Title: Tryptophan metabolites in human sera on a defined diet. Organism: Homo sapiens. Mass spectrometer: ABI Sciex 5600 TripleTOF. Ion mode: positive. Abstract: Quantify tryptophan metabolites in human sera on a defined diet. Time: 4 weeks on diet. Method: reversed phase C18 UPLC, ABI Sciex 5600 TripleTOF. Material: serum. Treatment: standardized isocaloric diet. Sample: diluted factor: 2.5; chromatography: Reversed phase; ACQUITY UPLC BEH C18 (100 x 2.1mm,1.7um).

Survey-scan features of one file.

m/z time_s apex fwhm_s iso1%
167.125 244 1.1e2 32 -
195.141 244 1.0e2 11 -
101.949 244 9.3e1 48 -
144.996 244 7.6e1 41 -
99.088 244 7.5e1 32 -
162.014 244 7.5e1 30 -
119.965 244 4.1e1 18 -
81.076 246 9.1e2 7 -
79.060 246 7.0e2 11 -
125.072 246 4.3e2 18 -
97.073 246 3.6e2 14 -
77.044 246 3.2e2 16 -
287.052 246 2.9e2 16 -
91.061 246 2.3e2 14 -
93.077 246 1.9e2 9 -
107.094 246 1.3e2 25 -
186.078 249 8.5e2 78 -
87.051 249 5.6e2 9 -
109.075 249 5.3e2 11 -
115.049 249 5.3e2 16 -
371.147 249 3.9e2 9 -
111.054 249 3.3e2 11 -
156.118 249 3.3e2 14 -
197.102 249 3.3e2 21 -
127.088 249 2.9e2 18 -
126.972 249 2.4e2 30 -
97.963 249 2.1e2 16 -
161.987 249 2.0e2 21 -
219.089 249 2.0e2 9 -
113.070 249 1.8e2 11 -
355.116 249 1.8e2 9 -
253.210 249 1.7e2 23 -
171.014 249 1.7e2 12 -
130.020 249 1.6e2 14 -
83.055 249 1.5e2 11 -
279.192 249 1.5e2 62 -
118.134 249 1.4e2 14 -
303.920 249 1.4e2 25 -
143.096 249 1.4e2 21 -
183.122 249 1.3e2 25 -
